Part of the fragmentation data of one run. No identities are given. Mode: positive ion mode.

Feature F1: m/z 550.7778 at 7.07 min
548.9730 | 12
534.9686 | 100
534.5266 | 40
491.0609 | 21
489.0561 | 30
476.9978 | 15
475.0111 | 22
460.9482 | 42
446.9710 | 33
402.9796 | 14
400.9883 | 62
386.9720 | 10
264.2746 | 25
147.0722 | 10

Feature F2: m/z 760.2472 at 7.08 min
595.0088 | 22
537.0046 | 24
534.9713 | 30
522.9554 | 25
520.9542 | 100
506.9744 | 45
462.9481 | 25
460.9521 | 33
445.1218 | 35
429.0883 | 46
371.1018 | 61
355.0710 | 76
341.0182 | 23
281.0521 | 27

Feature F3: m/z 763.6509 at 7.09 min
761.1871 | 16
511.3588 | 3
510.3549 | 3
185.0760 | 42
184.0735 | 100
125.0004 | 7
86.0983 | 3

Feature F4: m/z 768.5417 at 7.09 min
768.5303 | 5
709.5374 | 6
585.5461 | 4
579.5344 | 11
574.5164 | 100
217.0177 | 14

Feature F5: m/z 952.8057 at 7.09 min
952.8089 | 100
861.7374 | 8
860.7317 | 7
677.5533 | 6
677.0441 | 40
676.5429 | 18
585.5543 | 2
574.5148 | 7
541.9182 | 4
541.4097 | 2
493.3485 | 9
492.3472 | 15
401.1927 | 3
334.2406 | 2

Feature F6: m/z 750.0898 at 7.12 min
750.0883 | 100
640.9589 | 11
594.9387 | 15
580.9557 | 24
520.9517 | 11
506.9737 | 16
492.9978 | 10
460.9525 | 17
446.9699 | 19
446.9363 | 11
432.9947 | 13
386.9685 | 18
372.9911 | 15
312.9868 | 11

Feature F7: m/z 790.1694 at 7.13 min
790.1782 | 100
640.9629 | 6
626.9800 | 10
624.9659 | 9
594.9366 | 7
580.9579 | 16
520.9542 | 18
386.9691 | 11
372.9901 | 29
359.0107 | 8
326.9661 | 16
312.9862 | 34
312.9483 | 6
252.9824 | 8

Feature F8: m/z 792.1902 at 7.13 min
792.1909 | 100
626.9783 | 6
613.0013 | 6
594.9360 | 4
580.9564 | 28
566.9064 | 4
520.9540 | 28
506.9390 | 2
460.9505 | 4
446.9723 | 17
432.9935 | 7
386.9684 | 7
372.9896 | 5
312.9865 | 4

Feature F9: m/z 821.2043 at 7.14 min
821.2018 | 14
763.6038 | 100
762.6005 | 10
758.4989 | 3
184.0736 | 13

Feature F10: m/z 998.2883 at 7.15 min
998.2889 | 100
963.2481 | 11
519.1401 | 2
503.1066 | 7
445.1202 | 12
429.0884 | 13
415.0361 | 1
371.1017 | 18
355.0703 | 16
341.0181 | 5
297.0811 | 1
281.0518 | 5
266.9996 | 2
223.0641 | 1

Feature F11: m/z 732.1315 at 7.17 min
732.1382 | 41
614.1861 | 9
613.0034 | 6
580.9601 | 7
579.5329 | 100
520.9541 | 11
386.9686 | 17
372.9895 | 16
327.2876 | 7
312.9874 | 10
299.0079 | 13
296.2942 | 12
253.2515 | 10
239.0044 | 25

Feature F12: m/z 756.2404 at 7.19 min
756.2450 | 100
603.5149 | 5
549.0787 | 5
520.9544 | 36
506.9727 | 13
460.9533 | 45
446.9707 | 14
446.9389 | 6
313.0451 | 7
297.0473 | 7
270.9934 | 13
268.9776 | 17
254.9980 | 9
252.9824 | 20

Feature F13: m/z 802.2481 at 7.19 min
802.2527 | 100
743.4857 | 11
742.5226 | 11
609.0824 | 4
580.9572 | 14
579.5352 | 9
566.9848 | 4
520.9562 | 37
506.9797 | 7
326.9664 | 17
312.9880 | 16
270.9935 | 5
268.9789 | 6
252.9832 | 4

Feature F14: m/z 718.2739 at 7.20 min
657.9367 | 26
655.9424 | 48
597.0361 | 38
580.9579 | 31
579.5362 | 40
536.9670 | 31
522.9562 | 39
520.9568 | 67
508.9974 | 28
462.9498 | 39
460.9594 | 27
446.9790 | 26
388.9674 | 28
184.0728 | 100

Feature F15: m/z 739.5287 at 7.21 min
739.5282 | 100
715.4532 | 2
680.4962 | 2
629.2606 | 3
599.2012 | 2
587.2280 | 2
586.2206 | 19
580.5336 | 4
579.5338 | 41
568.2024 | 2
556.5088 | 2
543.1772 | 4
445.1965 | 2
253.2531 | 1

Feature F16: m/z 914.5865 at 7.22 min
914.5831 | 100
720.5527 | 52
579.5336 | 74
195.0352 | 20

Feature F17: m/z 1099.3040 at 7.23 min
1099.3030 | 100
899.5475 | 1
851.4406 | 2
789.9197 | 1
763.6039 | 1
762.5927 | 2
742.5360 | 3
721.5545 | 3
720.5543 | 21
580.5370 | 6
579.5333 | 39
460.9521 | 1
59.0652 | 1

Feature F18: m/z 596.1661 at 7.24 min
596.1693 | 100
577.1259 | 5
536.0101 | 4
535.9734 | 8
521.9567 | 11
461.9536 | 9
415.0354 | 5
400.9872 | 8
386.9676 | 4
355.0701 | 49
326.9664 | 4
281.0514 | 15
267.0003 | 9
221.0836 | 11

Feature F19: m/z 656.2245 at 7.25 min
656.2264 | 100
639.2004 | 17
535.0793 | 35
475.0042 | 17
461.0246 | 43
447.0450 | 39
401.0201 | 23
400.9852 | 50
387.0416 | 11
386.9702 | 92
372.9901 | 35
327.0023 | 20
326.9663 | 26
312.9868 | 20

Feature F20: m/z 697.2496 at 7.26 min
697.2538 | 100
637.0330 | 7
582.5443 | 69
581.5342 | 5
580.5367 | 14
534.9733 | 5
522.4797 | 5
518.0788 | 4
461.9503 | 6
460.9534 | 7
446.9755 | 5
426.3313 | 5
386.9687 | 8
59.0635 | 27

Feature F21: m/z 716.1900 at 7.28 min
716.1960 | 100
655.9407 | 13
595.9411 | 7
581.0308 | 14
534.9797 | 10
520.9564 | 21
506.9783 | 24
492.9955 | 9
462.9523 | 11
460.9525 | 29
446.9730 | 21
446.9370 | 17
432.9198 | 8
386.9715 | 13

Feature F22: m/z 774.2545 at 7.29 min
774.2544 | 81
519.1406 | 13
503.1087 | 7
445.1214 | 63
429.0898 | 41
415.0379 | 3
371.1025 | 100
355.0709 | 78
341.0187 | 31
297.0834 | 17
281.0519 | 26
266.9995 | 15
223.0638 | 9
207.0322 | 3

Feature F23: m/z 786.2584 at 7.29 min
786.2619 | 100
727.5112 | 15
603.5193 | 6
579.5298 | 7
520.9554 | 23
460.9489 | 8
371.1013 | 6
355.0714 | 24
341.0186 | 11
281.0513 | 8
270.9942 | 9
268.9780 | 9
266.9992 | 8
207.9995 | 11

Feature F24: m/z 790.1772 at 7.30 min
790.1788 | 100
626.9822 | 16
594.9358 | 8
580.9576 | 12
520.9551 | 11
446.9728 | 7
386.9693 | 47
372.9901 | 21
326.9660 | 13
312.9878 | 23
299.0081 | 16
297.0456 | 9
252.9827 | 12
239.0043 | 20

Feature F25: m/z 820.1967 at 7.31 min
820.1958 | 45
762.6004 | 9
760.5065 | 3
760.3024 | 100
654.9420 | 4
640.9612 | 10
626.9809 | 6
610.9902 | 6
597.0104 | 7
594.9384 | 12
580.9219 | 8
522.9532 | 11
520.9546 | 4
460.9526 | 4

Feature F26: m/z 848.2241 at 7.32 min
848.2192 | 100
654.9426 | 5
640.9603 | 11
626.9838 | 7
594.9381 | 10
580.9570 | 8
580.9218 | 4
386.9694 | 27
372.9901 | 21
326.9657 | 25
312.9866 | 22
270.9935 | 5
268.9781 | 7
252.9839 | 5

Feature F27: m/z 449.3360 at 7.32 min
415.0433 | 5
402.9774 | 9
389.0454 | 5
388.9807 | 12
388.9536 | 7
386.9692 | 52
370.9221 | 10
366.2248 | 7
326.9724 | 9
255.0028 | 6
253.0954 | 7
244.8189 | 6
195.0359 | 9
59.0642 | 100

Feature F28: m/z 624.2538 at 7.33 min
624.2546 | 100
607.2280 | 24
547.1681 | 30
517.1802 | 28
503.1073 | 21
475.0779 | 24
429.0543 | 24
415.0395 | 19
401.0217 | 64
341.0182 | 31
327.0031 | 26
326.9673 | 44
312.9874 | 22
59.0639 | 22

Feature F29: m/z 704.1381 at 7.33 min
704.1397 | 100
579.5341 | 10
553.0009 | 16
520.9560 | 31
506.9772 | 20
492.9951 | 13
460.9518 | 27
446.9721 | 32
446.9344 | 11
432.9958 | 12
386.9704 | 33
372.9906 | 25
327.0390 | 13
312.9882 | 12

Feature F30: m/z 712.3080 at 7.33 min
712.3003 | 97
593.1743 | 22
533.1175 | 17
509.0439 | 14
491.0718 | 15
489.0552 | 88
475.0088 | 19
461.0797 | 11
460.9524 | 42
446.9719 | 39
417.0177 | 10
400.9852 | 100
326.9676 | 12
252.9852 | 10

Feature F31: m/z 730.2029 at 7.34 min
609.0594 | 66
537.0027 | 26
535.0064 | 51
534.9689 | 32
522.9511 | 33
521.0280 | 27
504.9979 | 25
475.0050 | 30
462.9492 | 84
461.9510 | 25
460.9547 | 100
448.9689 | 53
446.9721 | 47
446.9369 | 24

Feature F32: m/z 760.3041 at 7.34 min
760.3029 | 100
641.0883 | 4
595.0107 | 4
581.0341 | 3
580.9573 | 2
552.9979 | 2
534.9693 | 5
520.9551 | 22
506.9736 | 7
460.9505 | 9
446.9706 | 4
446.9374 | 3
386.9688 | 3
314.3062 | 4

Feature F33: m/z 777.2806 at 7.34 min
760.3032 | 100
581.9604 | 7
448.1195 | 10
447.1164 | 11
446.1204 | 9
374.1021 | 13
373.1012 | 17
372.1024 | 16
371.0999 | 13
358.0684 | 12
357.0694 | 16
356.0707 | 14
355.0700 | 11
184.0729 | 11

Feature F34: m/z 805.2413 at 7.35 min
805.2396 | 100
654.9493 | 3
640.0004 | 6
583.9559 | 3
581.9557 | 12
567.9804 | 13
566.9818 | 4
521.9672 | 3
521.9507 | 8
520.9559 | 7
461.9529 | 4
460.9550 | 4
386.9709 | 3
327.9640 | 3

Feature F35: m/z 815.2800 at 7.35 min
815.2819 | 100
797.0608 | 51
621.0411 | 57
603.0292 | 66
521.9590 | 7
520.9537 | 4
463.9687 | 3
461.9532 | 5
460.9490 | 4
445.0253 | 5
427.0126 | 33
324.9075 | 5
268.9808 | 4
59.0634 | 10

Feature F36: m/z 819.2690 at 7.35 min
819.2591 | 100
759.5076 | 8
640.0672 | 6
609.9915 | 13
608.9933 | 4
596.0087 | 13
595.0068 | 4
581.9618 | 6
535.9744 | 6
523.9556 | 5
521.9545 | 28
520.9551 | 12
461.9544 | 5
460.9542 | 3

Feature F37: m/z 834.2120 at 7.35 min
834.2136 | 100
668.9977 | 6
655.0087 | 6
640.9568 | 5
596.9352 | 8
594.9349 | 19
582.9583 | 16
580.9627 | 7
580.9254 | 4
520.9535 | 4
460.9458 | 5
445.1218 | 5
371.1038 | 9
355.0717 | 7

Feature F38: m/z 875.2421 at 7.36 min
681.0081 | 35
605.2818 | 34
603.5320 | 37
602.5272 | 61
601.5226 | 74
595.9374 | 100
594.9399 | 36
581.9593 | 67
578.5244 | 35
576.5052 | 74
575.5036 | 92
327.9681 | 36
312.9879 | 50
59.0635 | 57

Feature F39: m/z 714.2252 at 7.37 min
595.1377 | 34
549.0585 | 25
535.0815 | 33
506.9765 | 41
492.9977 | 24
491.0529 | 35
475.0040 | 100
461.0246 | 54
460.9872 | 18
460.9534 | 48
446.9364 | 48
402.9819 | 30
400.9846 | 50
386.9681 | 82

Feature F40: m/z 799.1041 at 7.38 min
799.1122 | 43
781.0811 | 9
605.0769 | 33
587.0559 | 24
411.0475 | 100
393.0353 | 2
217.0181 | 53

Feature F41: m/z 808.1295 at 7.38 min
808.1345 | 100
686.9846 | 25
654.9388 | 16
640.9623 | 20
614.1814 | 30
594.9376 | 25
582.9575 | 11
580.9543 | 19
522.9517 | 9
520.9567 | 16
506.9752 | 32
460.9521 | 17
446.9732 | 15
372.9881 | 11

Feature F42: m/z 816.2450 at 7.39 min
798.0665 | 19
622.0417 | 18
608.9921 | 12
604.0334 | 24
580.9560 | 39
566.9801 | 27
520.9544 | 100
506.9769 | 23
460.9549 | 14
326.9667 | 36
312.9872 | 28
270.9932 | 12
268.9792 | 13
252.9830 | 12

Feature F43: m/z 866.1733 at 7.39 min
866.1747 | 100
714.9425 | 7
700.9636 | 14
686.9865 | 11
654.9379 | 36
640.9525 | 4
640.9241 | 4
594.9374 | 18
580.9321 | 4
520.9558 | 20
460.9531 | 5
446.9748 | 6
386.9681 | 7
372.9911 | 4

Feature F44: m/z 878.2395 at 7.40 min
878.2389 | 100
703.0276 | 3
654.9398 | 30
642.9715 | 3
640.9621 | 24
605.5379 | 4
594.9352 | 11
580.9288 | 6
579.5315 | 4
578.5171 | 3
577.5223 | 5
520.9575 | 3
460.9485 | 4
386.9687 | 5

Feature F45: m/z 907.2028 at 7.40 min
907.1997 | 100
655.9371 | 30
641.9636 | 30
595.9356 | 50
594.9337 | 21
581.9572 | 67
580.9561 | 28
387.9697 | 36
386.9671 | 36
373.9904 | 17
372.9904 | 17
327.9665 | 29
326.9664 | 37
59.0640 | 14

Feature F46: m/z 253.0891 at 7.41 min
253.0896 | 12
195.0370 | 100
152.9897 | 3
134.9794 | 7
116.9692 | 92
114.9532 | 4
88.9385 | 3
59.0648 | 53

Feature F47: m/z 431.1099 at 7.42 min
431.1102 | 11
326.9663 | 4
268.9826 | 3
237.0833 | 100
195.0366 | 75
134.9784 | 3
116.9692 | 22

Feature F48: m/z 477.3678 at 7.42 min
477.3707 | 74
435.1853 | 10
417.0682 | 19
417.0192 | 19
413.0949 | 7
403.0205 | 10
401.0082 | 7
374.9790 | 7
373.9895 | 5
327.9664 | 9
195.0354 | 14
116.9693 | 8
73.0575 | 7
59.0641 | 100

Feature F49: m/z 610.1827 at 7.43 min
610.1835 | 37
593.1585 | 6
577.1268 | 18
489.0563 | 18
415.0374 | 30
400.9849 | 28
371.1021 | 15
355.8689 | 9
355.0706 | 100
326.9670 | 13
281.0517 | 40
266.9998 | 26
221.0846 | 37
147.0661 | 13

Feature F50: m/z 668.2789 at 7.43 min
668.2869 | 26
489.0576 | 22
475.0793 | 14
415.0375 | 14
401.0218 | 17
400.9836 | 100
355.0703 | 59
326.9666 | 37
285.0102 | 17
281.0512 | 50
266.9994 | 52
265.0210 | 15
221.0842 | 35
147.0665 | 24

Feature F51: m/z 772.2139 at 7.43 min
569.0913 | 32
551.0493 | 34
535.0104 | 53
522.9514 | 23
520.9549 | 82
509.0242 | 22
506.9746 | 73
462.9503 | 98
461.9639 | 23
460.9519 | 100
448.9693 | 32
446.9401 | 24
355.0740 | 32
312.9861 | 25

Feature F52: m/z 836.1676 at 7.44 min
670.9923 | 60
656.9333 | 52
654.9489 | 46
642.9620 | 53
640.9566 | 45
628.9763 | 31
596.9407 | 100
594.9371 | 85
582.9538 | 29
580.9588 | 60
520.9573 | 44
460.9521 | 34
386.9715 | 37
312.9876 | 31

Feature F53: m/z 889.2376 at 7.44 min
889.2424 | 100
867.6287 | 3
843.0574 | 3
785.0870 | 1
785.0554 | 2
652.0394 | 2
581.9590 | 1
581.9267 | 1
575.5012 | 8
549.4842 | 5
521.9656 | 1
387.9831 | 6
312.9866 | 4
59.0643 | 9

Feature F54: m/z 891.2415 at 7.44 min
891.2532 | 100
830.9822 | 6
828.4337 | 4
814.1915 | 3
655.9373 | 4
641.9603 | 8
595.9381 | 18
581.9767 | 8
581.9503 | 6
580.9641 | 7
460.9638 | 3
387.9720 | 4
195.0374 | 3
59.0652 | 6

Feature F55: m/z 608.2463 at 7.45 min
552.3149 | 5
550.6299 | 100
548.0433 | 6
547.9673 | 5
531.1552 | 6
520.9669 | 5
496.2719 | 7
414.2698 | 12
413.2770 | 10
386.9676 | 6
372.9536 | 8
355.0687 | 10
298.3492 | 11
217.0176 | 10

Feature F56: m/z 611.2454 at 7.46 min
578.1277 | 15
490.0569 | 11
416.0384 | 19
401.9865 | 22
400.9862 | 13
356.0713 | 100
355.0707 | 79
282.0525 | 29
281.0520 | 31
268.0003 | 19
266.9999 | 23
222.0859 | 23
221.0851 | 32
147.0667 | 10

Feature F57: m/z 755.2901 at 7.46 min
755.2902 | 100
737.4446 | 15
695.1273 | 2
694.9610 | 2
622.9909 | 3
582.9427 | 2
576.0747 | 2
562.0152 | 2
521.9558 | 2
461.9568 | 6
460.9444 | 2
268.9738 | 2
195.0487 | 2
59.0644 | 14

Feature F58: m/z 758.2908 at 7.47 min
758.2983 | 75
580.9549 | 27
579.1082 | 23
566.9840 | 35
565.0917 | 18
520.9575 | 51
475.0043 | 35
461.0210 | 25
460.9507 | 28
326.9668 | 54
312.9870 | 100
297.0457 | 17
254.9997 | 27
252.9841 | 41

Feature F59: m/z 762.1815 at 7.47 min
762.1805 | 100
641.0335 | 14
580.9572 | 8
566.9771 | 13
553.0014 | 8
520.9548 | 35
506.9748 | 19
460.9507 | 25
446.9733 | 14
446.9400 | 8
432.9950 | 7
386.9699 | 19
372.9899 | 10
184.0739 | 59

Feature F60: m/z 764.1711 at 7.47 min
764.1782 | 79
643.0327 | 13
582.9584 | 6
579.5357 | 100
568.9765 | 6
554.9941 | 5
522.9528 | 19
508.9742 | 8
462.9486 | 9
460.9528 | 5
448.9702 | 7
388.9683 | 6
386.9706 | 6
184.0736 | 10

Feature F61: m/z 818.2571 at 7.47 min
818.2586 | 100
758.4999 | 4
608.9897 | 6
597.0214 | 4
595.0119 | 13
582.9581 | 5
580.9589 | 16
568.9776 | 4
566.9788 | 8
534.9685 | 8
522.9546 | 7
520.9550 | 40
506.9730 | 4
460.9514 | 8

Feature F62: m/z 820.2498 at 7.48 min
655.0111 | 29
610.9894 | 23
597.0081 | 42
594.9407 | 31
582.9585 | 38
580.9590 | 93
566.9808 | 50
522.9527 | 70
521.9580 | 25
520.9564 | 100
460.9517 | 44
446.9727 | 27
386.9698 | 36
355.0702 | 21

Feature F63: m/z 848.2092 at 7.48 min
848.2173 | 100
640.9578 | 6
626.9825 | 6
594.9366 | 10
580.9238 | 5
575.4974 | 5
549.4893 | 7
402.9674 | 7
386.9694 | 23
326.9655 | 7
312.9881 | 7
297.0475 | 6
252.9843 | 7
239.0054 | 8

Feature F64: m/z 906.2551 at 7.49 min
906.2604 | 100
685.0184 | 3
654.9417 | 11
640.9638 | 11
594.9370 | 7
580.9595 | 6
402.9644 | 3
386.9701 | 22
372.9890 | 4
328.9823 | 4
326.9664 | 19
312.9867 | 9
270.9949 | 5
268.9795 | 5

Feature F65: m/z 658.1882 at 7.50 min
658.1866 | 100
655.9401 | 17
595.9370 | 12
507.0484 | 18
446.9722 | 14
432.9926 | 16
400.9844 | 13
387.0421 | 15
386.9697 | 36
372.9897 | 30
359.0111 | 14
327.0395 | 24
327.0034 | 12
312.9865 | 24

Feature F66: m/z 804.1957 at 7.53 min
804.1944 | 100
626.9809 | 10
625.0930 | 12
580.9553 | 14
520.9525 | 9
495.2655 | 15
460.9501 | 13
446.9704 | 12
439.2032 | 10
386.9691 | 18
372.9903 | 25
326.9661 | 15
312.9872 | 25
252.9833 | 9

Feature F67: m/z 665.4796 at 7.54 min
630.5386 | 2
609.3972 | 100
608.3939 | 21
553.3359 | 72
552.3323 | 31
551.3266 | 3
497.2724 | 63
496.2694 | 46
495.2651 | 8
441.2096 | 14
440.2073 | 14
439.2039 | 4
385.1487 | 3
384.1439 | 5

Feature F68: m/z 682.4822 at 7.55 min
682.4876 | 12
665.4600 | 100
609.3965 | 24
608.3953 | 6
553.3344 | 15
552.3326 | 7
551.3312 | 4
497.2722 | 11
496.2679 | 8
495.2676 | 6
489.0580 | 3
441.2127 | 3
401.0213 | 3
400.9846 | 7

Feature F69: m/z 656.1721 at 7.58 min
656.1708 | 100
621.4205 | 5
595.9382 | 9
591.3729 | 16
521.9556 | 4
429.0881 | 15
415.0743 | 14
400.9833 | 5
355.0701 | 13
341.0537 | 6
341.0178 | 23
327.0040 | 4
309.0471 | 13
281.0530 | 4

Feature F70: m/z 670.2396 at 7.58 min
670.2413 | 100
535.0793 | 42
507.1022 | 10
461.0242 | 37
447.0445 | 32
401.0210 | 14
400.9854 | 38
387.0423 | 9
386.9687 | 72
372.9891 | 38
341.0176 | 8
327.0034 | 12
326.9646 | 21
312.9859 | 16

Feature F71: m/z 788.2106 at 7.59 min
623.0399 | 27
609.0626 | 25
580.9565 | 47
548.9871 | 26
536.9991 | 23
534.9704 | 32
520.9541 | 100
506.9729 | 22
462.9484 | 22
460.9496 | 50
386.9670 | 21
326.9651 | 61
312.9860 | 32
252.9826 | 21

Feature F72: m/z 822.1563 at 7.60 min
822.1449 | 40
657.0082 | 24
643.0305 | 43
582.9550 | 100
581.9545 | 28
580.9557 | 26
568.9751 | 53
536.9668 | 19
522.9505 | 97
521.9513 | 28
520.9528 | 36
508.9694 | 23
462.9489 | 24
448.9696 | 20

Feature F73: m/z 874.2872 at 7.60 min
874.2876 | 100
814.4272 | 4
603.5368 | 4
601.5192 | 18
594.9389 | 8
580.9588 | 24
577.5170 | 16
575.5021 | 25
520.9543 | 10
328.9822 | 4
326.9661 | 20
312.9854 | 6
270.9939 | 6
268.9789 | 7

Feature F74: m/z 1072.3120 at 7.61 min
1072.3092 | 100
1037.2699 | 7
714.9382 | 1
654.9448 | 2
577.1302 | 1
503.1080 | 5
460.9561 | 1
445.1203 | 6
429.0890 | 7
371.1023 | 10
355.0692 | 11
341.0155 | 2
281.0505 | 2
266.9995 | 1

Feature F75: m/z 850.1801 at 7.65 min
850.1775 | 100
686.9848 | 6
654.9394 | 5
640.9592 | 5
594.9385 | 6
506.9746 | 5
446.9723 | 16
432.9926 | 8
386.9695 | 19
372.9901 | 19
326.9657 | 8
312.9867 | 20
299.0075 | 7
239.0042 | 6

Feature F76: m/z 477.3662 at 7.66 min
477.3698 | 62
460.2878 | 6
419.2308 | 11
400.9900 | 12
394.2173 | 8
386.9656 | 27
384.9568 | 8
372.9955 | 11
327.9715 | 9
298.9319 | 9
195.0350 | 21
149.0272 | 6
90.0643 | 5
59.0644 | 100

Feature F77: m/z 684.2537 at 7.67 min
684.2580 | 100
607.1708 | 12
563.1144 | 11
537.4876 | 19
535.0768 | 9
489.0537 | 12
461.0264 | 16
447.0466 | 11
401.0190 | 18
400.9833 | 28
386.9675 | 36
327.0383 | 9
327.0039 | 11
326.9654 | 10

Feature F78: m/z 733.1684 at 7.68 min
733.1697 | 100
730.9290 | 9
728.9264 | 16
714.9445 | 10
522.9517 | 7
521.9605 | 7
520.9525 | 6
508.9756 | 6
507.9740 | 5
461.9474 | 9
447.9696 | 5
447.9337 | 5
446.9673 | 5
386.9681 | 9

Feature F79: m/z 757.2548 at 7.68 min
757.2603 | 100
716.4538 | 33
682.9399 | 9
650.0611 | 8
592.0618 | 10
579.5343 | 7
521.9464 | 14
520.9518 | 14
503.9982 | 9
503.0105 | 8
461.9510 | 17
460.9545 | 16
268.9810 | 9
59.0655 | 11

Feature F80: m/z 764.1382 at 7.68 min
764.1404 | 85
580.9537 | 6
579.5356 | 100
520.9541 | 10
506.9746 | 6
460.9520 | 7
446.9712 | 14
432.9939 | 13
386.9701 | 18
372.9912 | 11
327.0390 | 4
312.9859 | 11
299.0066 | 6
184.0735 | 5

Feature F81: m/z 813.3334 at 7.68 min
813.3300 | 100
811.0498 | 4
619.1805 | 22
619.0063 | 17
618.1799 | 10
618.0077 | 6
601.0153 | 4
579.5234 | 5
521.9534 | 7
460.9494 | 5
449.9747 | 3
386.9713 | 10
184.0728 | 12
59.0631 | 15

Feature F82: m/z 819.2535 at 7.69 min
759.4983 | 53
721.4667 | 59
640.1108 | 50
607.0228 | 53
581.9525 | 91
521.9554 | 100
520.9579 | 52
461.9497 | 86
387.9688 | 53
373.9855 | 53
372.9913 | 58
326.9619 | 56
313.9883 | 65
312.9860 | 60

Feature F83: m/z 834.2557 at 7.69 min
834.2563 | 100
654.9476 | 4
640.9581 | 5
610.9885 | 4
594.9388 | 7
580.9209 | 4
522.9513 | 8
520.9575 | 6
460.9497 | 4
429.0884 | 11
386.9685 | 4
355.0699 | 12
341.0186 | 3
281.0502 | 3

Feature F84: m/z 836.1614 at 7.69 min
836.1653 | 100
715.0189 | 14
654.9391 | 8
642.9528 | 7
628.9813 | 7
596.9354 | 8
594.9357 | 13
582.9234 | 8
580.9523 | 12
520.9566 | 12
460.9504 | 8
446.9703 | 9
431.0904 | 10
355.0716 | 9

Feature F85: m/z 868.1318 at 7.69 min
868.1301 | 100
746.9880 | 12
700.9652 | 7
654.9420 | 18
594.9332 | 7
580.9583 | 11
566.9712 | 9
520.9558 | 15
506.9731 | 8
460.9486 | 9
446.9702 | 8
432.9919 | 9
386.9718 | 10
372.9890 | 8

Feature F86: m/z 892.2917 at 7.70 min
892.2958 | 100
815.2050 | 28
703.0285 | 11
685.0439 | 10
668.9987 | 9
656.9415 | 11
654.9376 | 92
642.9861 | 11
640.9644 | 50
594.9310 | 30
580.9232 | 14
386.9671 | 18
371.1010 | 12
355.0704 | 27

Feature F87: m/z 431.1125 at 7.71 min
431.1127 | 9
326.9640 | 3
237.0829 | 100
195.0362 | 68
134.9790 | 4
116.9684 | 20

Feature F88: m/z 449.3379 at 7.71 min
449.3417 | 85
388.9723 | 8
388.9321 | 6
386.9691 | 26
386.9297 | 3
370.9435 | 6
366.1900 | 3
346.9710 | 3
328.9661 | 4
326.9604 | 6
255.1428 | 6
195.0359 | 11
116.9694 | 3
59.0642 | 100

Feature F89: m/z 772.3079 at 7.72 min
772.3060 | 100
653.1793 | 20
593.1171 | 9
551.0767 | 13
549.0592 | 38
520.9523 | 14
475.0037 | 82
461.0224 | 26
460.9871 | 10
460.9508 | 18
400.9846 | 19
386.9696 | 22
326.9665 | 9
252.9848 | 11

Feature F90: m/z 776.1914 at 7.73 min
776.1976 | 100
716.4630 | 16
641.0341 | 10
566.9774 | 6
537.0064 | 7
522.9533 | 10
520.9545 | 21
506.9766 | 11
462.9489 | 12
460.9513 | 17
448.9722 | 7
446.9706 | 10
386.9699 | 13
372.9914 | 7

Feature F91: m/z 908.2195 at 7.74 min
908.2308 | 100
654.9406 | 5
594.9376 | 4
520.9561 | 3
460.9499 | 3
446.9717 | 11
445.1207 | 5
432.9924 | 4
386.9696 | 13
372.9900 | 9
371.1010 | 7
355.0702 | 8
326.9661 | 8
312.9869 | 9

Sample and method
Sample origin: Homo sapiens
Study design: Lipidomics of subcutaneous white adipose tissue biopsies from patients carrying different hormone-sensitive lipase (HSL) variants. The design compares wild type, heterozygous and knockout HSL carriers.
Run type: standard
Title: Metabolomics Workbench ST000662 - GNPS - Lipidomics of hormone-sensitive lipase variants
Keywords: Metabolomics Workbench, ST000662, MS analysis
